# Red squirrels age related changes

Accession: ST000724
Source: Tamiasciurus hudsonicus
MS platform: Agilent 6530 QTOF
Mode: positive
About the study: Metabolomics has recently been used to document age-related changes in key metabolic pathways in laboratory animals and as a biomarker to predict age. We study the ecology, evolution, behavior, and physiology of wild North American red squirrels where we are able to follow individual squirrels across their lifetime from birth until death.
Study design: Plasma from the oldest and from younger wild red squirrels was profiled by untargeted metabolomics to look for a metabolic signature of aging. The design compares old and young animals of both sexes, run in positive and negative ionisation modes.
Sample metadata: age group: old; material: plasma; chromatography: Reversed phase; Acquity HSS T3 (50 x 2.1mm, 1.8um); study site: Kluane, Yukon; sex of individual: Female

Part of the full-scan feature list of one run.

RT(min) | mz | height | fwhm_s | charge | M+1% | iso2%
25.37 | 947.694 | 5.3e3 | 5 | 1 | 66 | 41
25.37 | 846.598 | 1.5e4 | 4 | 1 | 57 | 34
25.37 | 728.559 | 8.6e3 | 5 | 1 | 54 | 16
25.37 | 784.587 | 5.8e3 | 12 | 1 | 58 | -
25.37 | 750.544 | 4.3e3 | 5 | 1 | 52 | -
25.39 | 392.780 | 5.5e3 | 5 | 2 | 64 | -
25.42 | 399.296 | 1.4e4 | 6 | 2 | 55 | -
25.42 | 808.100 | 4.2e3 | 7 | 1 | 66 | -
25.42 | 363.183 | 4.9e3 | 9 | 1 | 25 | 46
25.43 | 805.096 | 7.2e3 | 6 | 2 | 102 | -
25.44 | 434.772 | 4.8e3 | 11 | 2 | 59 | -
25.45 | 831.587 | 8.3e3 | 9 | 2 | 100 | -
25.46 | 437.783 | 4.1e3 | 6 | 2 | 66 | -
25.47 | 858.600 | 2.4e4 | 6 | 1 | 54 | -
25.47 | 816.601 | 8.7e3 | 9 | 1 | 53 | -
25.51 | 617.515 | 8.8e3 | 5 | 1 | 45 | 17
25.51 | 599.504 | 5.8e3 | 5 | 1 | 48 | -
25.51 | 774.561 | 5.0e3 | 4 | - | - | -
25.51 | 634.540 | 4.3e3 | 6 | 1 | 48 | -
25.52 | 752.559 | 1.5e4 | 5 | 1 | 53 | 20
25.52 | 620.297 | 4.0e3 | 27 | - | - | -
25.52 | 806.583 | 3.9e3 | 13 | - | - | -
25.53 | 663.454 | 2.1e4 | 5 | 1 | 46 | 14
25.53 | 846.597 | 2.0e4 | 6 | 1 | 59 | -
25.54 | 736.544 | 8.9e3 | 6 | 1 | 57 | 19
25.54 | 708.512 | 6.4e3 | 5 | 1 | 60 | 19
25.54 | 821.619 | 6.4e3 | 5 | - | - | -
25.55 | 785.600 | 2.3e4 | 4 | - | - | -
25.55 | 400.778 | 7.5e3 | 6 | 2 | 54 | -
25.55 | 782.600 | 5.6e3 | 5 | - | - | -
25.56 | 792.587 | 6.9e3 | 7 | 1 | 58 | -
25.56 | 842.594 | 5.8e3 | 5 | 1 | 64 | -
25.57 | 778.574 | 4.8e3 | 6 | 1 | 65 | -
25.59 | 728.561 | 1.4e4 | 5 | 1 | 50 | 21
25.59 | 963.689 | 1.2e4 | 8 | 1 | 63 | -
25.59 | 750.543 | 5.9e3 | 6 | 1 | 60 | -
25.60 | 419.786 | 1.2e4 | 6 | 2 | 51 | -
25.60 | 758.581 | 4.5e3 | 10 | - | - | -
25.61 | 633.310 | 5.2e3 | 6 | 1 | 50 | 18
25.61 | 880.561 | 4.1e3 | 8 | 1 | 59 | 50
25.62 | 127.958 | 9.1e3 | 28 | - | - | -
25.62 | 169.984 | 5.5e3 | 29 | - | - | -
25.62 | 947.696 | 6.4e3 | 8 | 1 | 62 | -
25.63 | 669.559 | 1.0e4 | 8 | 1 | 51 | -
25.63 | 717.545 | 7.6e3 | 6 | 1 | 50 | -
25.63 | 174.958 | 5.6e3 | 13 | - | - | -
25.63 | 961.677 | 5.4e3 | 7 | 1 | 64 | -
25.63 | 589.482 | 4.5e3 | 4 | 1 | 42 | -
25.63 | 939.706 | 4.1e3 | 8 | 1 | 62 | -
25.64 | 671.574 | 5.8e3 | 8 | 1 | 43 | 19
25.64 | 901.726 | 5.2e3 | 7 | 1 | 67 | 36
25.64 | 949.710 | 4.9e3 | 8 | 1 | 60 | -
25.67 | 417.788 | 9.6e3 | 4 | 2 | 60 | -
25.67 | 605.315 | 5.4e3 | 5 | 1 | 48 | -
25.67 | 426.776 | 5.4e3 | 4 | 2 | 46 | -
25.67 | 868.560 | 4.0e3 | 5 | 1 | 59 | 72
25.68 | 812.089 | 5.8e3 | 3 | - | - | -
25.68 | 776.565 | 5.0e3 | 5 | 1 | 60 | -
25.69 | 786.641 | 2.3e4 | 4 | - | - | -
25.70 | 872.572 | 3.9e3 | 16 | 1 | 53 | -
25.71 | 754.575 | 1.5e4 | 5 | 1 | 46 | 17
25.72 | 807.596 | 2.2e4 | 7 | 2 | 88 | -
25.72 | 421.777 | 4.0e3 | 4 | 2 | 63 | -
25.72 | 506.361 | 1.7e4 | 9 | 1 | 30 | -
25.72 | 816.576 | 8.5e3 | 7 | 2 | 83 | -
25.75 | 799.599 | 8.0e3 | 7 | 2 | 102 | -
25.75 | 817.579 | 5.9e3 | 8 | 2 | 71 | -
25.75 | 747.574 | 4.6e3 | 6 | - | - | -
25.76 | 840.635 | 3.9e3 | 6 | - | - | -
25.77 | 339.183 | 7.5e3 | 10 | - | - | -
25.77 | 414.287 | 2.2e4 | 10 | - | - | -
25.77 | 746.570 | 9.6e3 | 6 | - | - | -
25.77 | 414.783 | 8.7e3 | 6 | 2 | 33 | -
25.77 | 435.284 | 4.6e3 | 9 | 1 | 33 | -
25.78 | 405.789 | 7.2e3 | 9 | 2 | 54 | -
25.79 | 805.673 | 3.8e3 | 5 | - | - | -
25.80 | 752.556 | 9.9e3 | 5 | 1 | 52 | -
25.82 | 619.295 | 8.9e3 | 53 | - | - | -
25.82 | 822.626 | 7.9e3 | 9 | - | - | -
25.83 | 425.311 | 8.3e3 | 6 | 2 | 60 | -
25.84 | 761.649 | 1.3e4 | 6 | 1 | 49 | 16
25.84 | 786.606 | 1.2e4 | 18 | - | - | -
25.84 | 784.618 | 4.8e3 | 6 | - | - | -
25.85 | 783.627 | 6.9e3 | 5 | - | - | -
25.85 | 823.627 | 4.4e3 | 6 | - | - | -
25.86 | 182.970 | 5.6e3 | 17 | - | - | -
25.87 | 665.514 | 6.6e3 | 8 | 1 | 44 | 16
25.87 | 965.704 | 7.8e3 | 16 | 1 | 54 | -
25.88 | 868.565 | 5.3e3 | 12 | - | - | -
25.89 | 173.961 | 6.6e3 | 18 | - | - | -
25.89 | 174.958 | 6.3e3 | 17 | - | - | -
25.90 | 820.618 | 6.5e3 | 11 | 1 | 65 | -
25.90 | 802.622 | 3.8e3 | 6 | - | - | -
25.91 | 99.969 | 1.4e4 | 19 | - | - | -
25.92 | 831.692 | 5.3e3 | 5 | - | - | -
25.92 | 824.610 | 4.6e3 | 13 | - | - | -
25.92 | 949.711 | 1.4e4 | 14 | 1 | 65 | -
25.92 | 798.628 | 7.8e3 | 14 | 1 | 54 | -
25.92 | 760.611 | 6.7e3 | 6 | - | - | -
25.92 | 782.592 | 4.7e3 | 11 | - | - | -
